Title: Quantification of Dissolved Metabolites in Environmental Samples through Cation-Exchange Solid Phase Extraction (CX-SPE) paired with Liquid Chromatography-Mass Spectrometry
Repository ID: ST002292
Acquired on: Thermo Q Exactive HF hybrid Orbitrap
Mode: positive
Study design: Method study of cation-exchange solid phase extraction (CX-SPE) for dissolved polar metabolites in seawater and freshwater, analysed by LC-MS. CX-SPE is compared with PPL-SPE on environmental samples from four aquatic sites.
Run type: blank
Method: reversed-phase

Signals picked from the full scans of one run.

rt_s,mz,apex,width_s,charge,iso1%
451,271.079,1.2e5,3,-,-
451,167.999,1.2e5,164,-,-
451,241.227,4.8e5,3,1,19
451,215.146,4.7e5,5,1,14
451,218.151,2.5e5,3,-,-
451,391.332,2.2e5,2,1,21
451,203.107,2.1e5,7,-,-
451,197.167,1.2e5,3,-,-
451,235.075,8.1e4,7,-,-
451,278.175,1.5e5,5,-,-
451,179.102,1.3e5,3,-,-
451,232.578,1.1e5,3,-,-
451,181.068,8.8e4,4,-,-
451,169.009,8.6e4,165,-,-
452,103.032,1.9e5,123,-,-
452,233.117,4.2e5,6,-,-
452,269.157,2.0e5,3,-,-
452,261.185,3.2e5,3,1,20
452,173.096,1.8e5,4,-,-
453,286.157,1.7e5,3,-,-
453,384.181,1.8e5,5,-,-
453,158.154,4.9e5,3,1,10
453,238.180,1.0e5,3,-,-
453,169.562,8.3e4,4,-,-
453,264.159,3.1e5,4,1,16
453,306.206,2.0e5,4,1,26
453,115.016,1.2e5,33,-,-
453,159.080,9.1e4,7,-,-
454,190.123,3.7e5,4,1,12
454,331.133,3.0e5,5,1,27
454,263.164,1.5e5,4,-,-
454,283.130,9.6e4,5,-,-
454,235.096,1.0e5,5,-,-
455,257.117,3.4e5,3,1,18
455,223.079,1.1e5,4,-,-
455,218.581,1.0e5,3,-,-
455,409.111,2.5e5,2,1,23
455,439.121,1.9e5,3,1,28
455,199.075,1.5e5,3,-,-
455,303.123,3.8e5,3,1,18
455,282.206,1.5e5,3,-,-
456,188.563,3.8e5,5,-,-
456,177.127,3.7e5,4,1,12
456,196.052,1.8e5,3,-,-
456,172.170,1.7e5,4,-,-
456,232.578,1.2e5,3,-,-
456,216.565,1.4e5,3,2,30
456,245.154,1.1e5,7,-,-
456,281.081,8.8e4,3,-,-
457,299.091,1.2e5,3,-,-
457,280.191,1.1e5,7,-,-
457,270.152,9.5e4,3,-,-
457,165.068,9.4e4,119,-,-
457,221.154,4.9e5,3,1,16
457,189.127,2.0e5,5,-,-
457,142.034,1.2e5,111,-,-
457,273.090,8.1e4,2,-,-
458,268.064,1.1e5,9,-,-
458,232.170,3.0e5,4,1,16
458,251.164,1.0e5,7,-,-
458,229.122,1.8e5,5,-,-
458,227.070,1.2e5,5,-,-
459,124.041,1.3e5,17,-,-
459,214.180,1.2e5,25,-,-
459,225.131,9.0e4,10,-,-
459,241.086,2.2e5,3,1,15
459,255.159,8.8e4,4,-,-
460,281.117,3.5e5,3,1,18
460,158.981,1.1e5,167,-,-
460,271.133,1.7e5,4,1,28
460,246.243,4.4e5,21,-,-
460,233.154,2.4e5,4,-,-
460,205.122,1.6e5,7,-,-
460,279.141,1.2e5,6,-,-
461,227.146,1.6e5,5,-,-
461,244.133,1.2e5,4,-,-
461,123.545,8.3e4,42,-,-
462,209.096,1.4e5,3,-,-
462,266.211,1.1e5,9,-,-
462,253.041,1.1e5,2,-,-
462,237.131,2.7e5,3,-,-
462,228.061,1.2e5,7,-,-
462,207.102,1.2e5,6,-,-
463,181.122,2.2e5,4,-,-
463,240.159,1.6e5,3,-,-
463,160.030,4.2e5,5,-,-
463,439.121,2.6e5,4,1,32
463,209.578,1.2e5,5,-,-
463,227.107,1.1e5,9,-,-
463,202.043,1.0e5,4,-,-
463,295.003,8.9e4,5,-,-
463,254.078,4.8e5,4,-,-
463,267.099,3.4e5,4,2,34
463,259.147,3.1e5,7,-,-
463,456.148,2.6e5,3,-,-
463,222.503,2.4e5,4,-,-
463,354.033,2.0e5,4,-,-
463,341.600,1.9e5,3,-,-
463,543.126,1.9e5,3,-,-
463,329.040,1.8e5,5,-,-
463,330.058,1.7e5,4,-,-
463,371.085,1.6e5,4,-,-
463,296.038,1.3e5,4,-,-
463,201.043,1.2e5,5,-,-
463,324.032,1.0e5,5,-,-
463,373.099,1.0e5,2,-,-
463,295.601,9.7e4,2,-,-
463,283.096,9.3e4,5,-,-
463,210.074,9.2e4,2,-,-
463,214.321,9.0e4,4,-,-
463,271.169,8.7e4,5,-,-
463,185.559,8.5e4,4,-,-
463,218.126,8.4e4,4,-,-
463,262.049,4.3e5,6,-,-
463,277.098,3.7e5,4,-,-
463,427.172,3.6e5,3,-,-
463,362.113,3.5e5,3,2,37
463,317.091,3.5e5,4,-,-
463,271.096,3.4e5,3,-,-
463,188.561,3.3e5,5,-,-
463,449.154,3.2e5,3,-,-
463,298.042,3.1e5,4,-,-
463,181.072,3.0e5,5,-,-
463,439.154,2.9e5,2,2,65
463,286.073,2.6e5,3,2,24
463,195.050,2.6e5,4,-,-
463,353.127,2.6e5,3,2,47
463,380.631,2.2e5,2,-,-
463,281.078,1.9e5,3,-,-
463,213.277,1.9e5,3,-,-
463,343.090,1.8e5,4,-,-
463,195.549,1.5e5,4,-,-
463,617.666,1.4e5,2,2,47
463,316.053,1.1e5,4,-,-
463,491.110,1.1e5,3,-,-
463,246.058,1.1e5,3,-,-
463,233.565,1.1e5,3,-,-
463,331.154,8.3e4,9,-,-
463,367.106,8.3e4,2,-,-
463,325.080,8.2e4,2,-,-
464,552.151,2.9e5,3,-,-
464,544.119,2.4e5,4,-,-
464,283.073,2.4e5,3,2,35
464,487.151,2.0e5,3,-,-
464,404.583,1.8e5,2,-,-
464,462.154,1.6e5,2,-,-
464,450.083,1.5e5,3,-,-
464,180.544,1.5e5,5,-,-
464,369.101,1.5e5,2,-,-
464,119.062,1.4e5,3,-,-
464,217.561,1.3e5,2,-,-
464,382.043,1.2e5,5,-,-
464,453.628,1.0e5,2,-,-
464,331.615,9.7e4,2,-,-
464,252.045,8.7e4,4,-,-
464,296.000,8.6e4,2,-,-
464,454.132,4.8e5,2,2,51
464,199.053,4.8e5,3,-,-
464,544.698,3.3e5,2,2,56
464,255.102,3.2e5,3,-,-
464,315.095,3.1e5,4,-,-
464,714.178,3.0e5,3,1,45
464,345.086,2.7e5,4,-,-
464,175.535,2.7e5,4,-,-
464,501.096,2.5e5,3,-,-
464,197.048,2.4e5,3,-,-
464,355.613,2.4e5,2,-,-
464,182.027,2.4e5,3,-,-
464,280.023,2.3e5,5,-,-
464,724.207,2.3e5,2,-,-
464,489.147,2.3e5,3,-,-
464,237.000,2.2e5,5,-,-
464,180.573,1.9e5,5,-,-
464,276.588,1.7e5,4,-,-
464,323.091,1.7e5,5,-,-
464,397.085,1.7e5,2,-,-
464,287.071,1.7e5,3,-,-
464,283.006,1.6e5,5,-,-
464,466.659,1.5e5,2,2,56
464,190.560,1.5e5,5,-,-
464,261.563,1.5e5,3,-,-
464,233.081,1.4e5,5,-,-
464,255.011,1.3e5,4,-,-
464,247.097,1.3e5,5,-,-
464,511.626,1.2e5,3,-,-
464,255.116,1.2e5,2,-,-
464,303.076,1.2e5,5,-,-
464,184.540,1.1e5,4,-,-
464,216.561,1.1e5,4,-,-
464,372.101,1.1e5,2,-,-
464,200.038,1.0e5,3,-,-
464,312.943,1.0e5,18,-,-
464,354.089,9.2e4,5,-,-
464,288.070,8.7e4,3,-,-
464,213.859,8.4e4,3,-,-
464,382.091,8.2e4,3,-,-
464,233.063,3.6e5,3,-,-
464,254.574,2.4e5,2,-,-
464,381.099,2.2e5,4,-,-
464,341.064,2.2e5,4,-,-
464,200.045,2.1e5,5,-,-
464,197.569,1.8e5,3,-,-
464,222.505,1.5e5,4,-,-
464,314.089,1.1e5,4,-,-
464,159.026,9.9e4,2,-,-
464,343.062,9.8e4,5,-,-
464,159.011,9.4e4,4,-,-
464,286.614,9.0e4,2,-,-
465,237.091,2.5e5,3,-,-
465,210.572,1.9e5,5,-,-
465,200.586,1.6e5,5,-,-
465,147.035,1.6e5,5,-,-
465,364.118,1.5e5,4,-,-
465,255.138,1.2e5,3,-,-
465,318.555,1.1e5,4,-,-
465,197.565,9.4e4,5,-,-
465,303.159,8.4e4,67,-,-
465,253.118,5.7e5,3,1,13
465,279.030,4.6e5,5,-,-
465,197.046,1.8e5,4,-,-
465,255.065,1.5e5,3,-,-
465,168.546,1.1e5,5,-,-
465,208.097,1.0e5,2,-,-
465,239.074,9.4e4,4,-,-
465,447.347,9.3e4,5,-,-
465,209.573,3.4e5,5,2,14
465,233.063,2.2e5,1,-,-
465,231.102,2.1e5,5,-,-
465,445.108,1.6e5,2,-,-
465,198.046,1.3e5,4,-,-
466,221.117,2.2e5,5,-,-
466,348.274,1.7e5,3,-,-
466,159.560,9.6e4,5,-,-
466,249.185,2.7e5,3,-,-
466,251.146,1.1e5,3,-,-
466,251.107,1.1e5,3,-,-
466,355.100,1.0e5,3,-,-
466,502.100,1.0e5,3,-,-
466,253.041,1.0e5,3,-,-
466,229.063,9.8e4,3,-,-
466,227.070,5.2e5,3,1,15
466,225.058,1.3e5,3,-,-
466,297.112,1.1e5,3,-,-
466,187.112,1.0e5,5,-,-
466,120.024,9.3e4,26,-,-
466,279.102,8.9e4,2,-,-
467,259.097,9.2e4,7,-,-
467,275.072,1.7e5,3,2,35
467,177.091,5.1e5,4,-,-
467,350.175,8.5e4,9,-,-
468,209.557,3.5e5,3,2,34
468,189.044,2.6e5,3,2,26
468,239.070,1.5e5,3,-,-
468,180.039,4.8e5,3,2,28
468,298.144,2.6e5,3,1,21
468,382.060,1.5e5,2,-,-
468,277.155,1.4e5,3,-,-
468,208.079,1.4e5,4,-,-
468,239.586,1.3e5,3,-,-
468,200.552,1.2e5,2,-,-
468,253.086,2.9e5,6,1,24
468,315.149,1.2e5,11,-,-
469,258.207,1.3e5,3,-,-
469,251.128,9.1e4,7,-,-
469,278.175,8.6e4,4,-,-
469,217.122,4.8e5,6,1,14
469,235.133,4.5e5,3,1,16
469,245.117,3.2e5,5,1,19
469,289.180,1.6e5,9,-,-
469,280.191,1.2e5,4,-,-
469,247.169,1.2e5,27,-,-
469,239.164,9.4e4,11,-,-
469,235.075,9.2e4,3,-,-
470,285.185,1.3e5,3,-,-
470,278.011,1.2e5,12,-,-
470,243.174,1.1e5,3,-,-
470,194.066,1.4e5,3,-,-
470,329.139,1.0e5,4,-,-
470,261.185,2.5e5,3,1,21
470,124.041,1.1e5,8,-,-
471,241.123,1.1e5,4,-,-
471,313.144,9.6e4,7,-,-
472,236.201,1.2e5,4,-,-
472,465.137,8.1e4,2,-,-
472,225.091,4.5e5,3,1,17
472,232.170,1.5e5,5,-,-
472,225.055,1.7e5,3,-,-
472,147.044,9.6e4,3,-,-
473,412.121,1.8e5,3,1,29
473,395.095,1.6e5,3,-,-
473,258.149,1.6e5,5,-,-
473,268.064,1.2e5,16,-,-
474,265.104,1.0e5,3,-,-
474,179.107,4.6e5,4,1,12
474,272.186,2.3e5,3,-,-
474,211.115,2.5e5,4,-,-
474,235.169,1.7e5,4,-,-
474,300.217,1.3e5,3,-,-
474,195.138,1.3e5,5,-,-
475,260.201,5.2e5,4,1,17
475,188.563,4.8e5,2,-,-
475,242.121,3.4e5,9,-,-
475,262.238,8.3e4,12,-,-
475,300.123,1.7e5,3,-,-
475,156.991,1.7e5,160,-,-
475,237.091,1.5e5,3,-,-
475,201.550,1.2e5,5,-,-
475,299.128,1.1e5,5,-,-
475,124.041,1.1e5,5,-,-
476,270.152,4.0e5,9,-,-
476,222.565,1.9e5,3,2,27
476,350.073,1.1e5,5,-,-
476,172.170,4.3e5,3,1,12
476,216.096,1.7e5,46,-,-
476,241.089,1.7e5,3,-,-
476,285.127,8.2e4,4,-,-
477,247.133,3.3e5,4,1,18
477,287.106,2.2e5,3,-,-
477,186.185,2.2e5,4,-,-
477,315.137,1.6e5,3,-,-
477,364.191,1.0e5,5,-,-
477,188.563,4.4e5,4,-,-
477,282.113,1.8e5,3,-,-
477,446.109,1.3e5,3,-,-
478,289.249,1.6e5,5,-,-
478,266.173,1.4e5,5,-,-
478,198.185,1.3e5,6,-,-
478,228.136,1.0e5,3,-,-
478,323.204,2.0e5,3,1,25
478,261.112,1.9e5,6,-,-
478,189.127,1.8e5,4,-,-
478,267.102,1.7e5,5,-,-
478,217.089,1.5e5,4,-,-
478,331.133,1.1e5,5,-,-
479,281.117,1.1e5,4,-,-
479,384.181,9.3e4,5,-,-
479,319.139,8.6e4,3,-,-
479,130.086,3.8e5,3,-,-
479,225.543,1.7e5,3,-,-
479,306.026,9.1e4,7,-,-
480,221.100,1.8e5,3,-,-
480,226.217,8.8e4,27,-,-
480,204.600,8.7e4,3,-,-
480,231.159,1.7e5,3,-,-
480,237.149,9.7e4,3,-,-
480,199.591,8.1e4,3,-,-
480,255.138,1.6e5,3,-,-
480,155.994,1.6e5,290,-,-
480,225.058,1.3e5,3,-,-
480,124.041,1.1e5,6,-,-
481,249.112,1.5e5,7,-,-
481,268.154,1.5e5,4,-,-
481,259.169,1.0e5,24,-,-
481,261.185,2.7e5,3,1,20
481,421.048,1.7e5,8,1,26
481,192.565,1.2e5,4,-,-
481,188.563,4.3e5,4,-,-
481,245.078,2.8e5,4,-,-
481,190.050,1.6e5,5,-,-
481,241.162,1.0e5,3,-,-
482,241.086,1.3e5,5,-,-
482,439.121,1.3e5,2,-,-
482,241.089,8.5e4,3,-,-
482,179.107,3.4e5,4,1,13
482,223.075,1.9e5,4,-,-
482,449.142,1.1e5,5,-,-
482,213.102,1.0e5,3,-,-
483,283.040,1.5e5,3,-,-
483,484.179,1.3e5,4,-,-
483,467.153,2.5e5,4,1,33
483,306.116,2.2e5,3,1,18
483,261.058,2.7e5,3,1,16
483,278.085,1.9e5,3,-,-
483,247.169,1.7e5,5,-,-
483,177.127,1.2e5,4,-,-
483,287.091,8.6e4,4,-,-
484,187.546,1.6e5,5,-,-
484,323.204,1.4e5,3,-,-
484,215.164,1.3e5,3,-,-
484,267.102,2.3e5,3,1,20
484,190.541,2.3e5,3,2,19
484,239.107,1.6e5,3,-,-
484,249.091,1.5e5,3,-,-
484,141.051,1.2e5,144,-,-
484,221.096,8.6e4,3,-,-
484,229.122,3.0e5,4,1,16
484,203.060,1.9e5,3,2,22
485,219.047,9.6e4,5,-,-
485,252.243,1.8e5,9,-,-
485,331.190,9.7e4,6,-,-
486,255.138,1.7e5,3,-,-
486,253.086,1.4e5,4,-,-
486,235.075,1.3e5,3,-,-
486,187.075,1.2e5,4,-,-
486,320.186,9.8e4,4,-,-
486,152.036,9.0e4,263,-,-
486,239.103,8.9e4,3,-,-
486,258.185,1.7e5,3,-,-
486,207.560,1.1e5,3,-,-
486,187.047,8.6e4,3,-,-
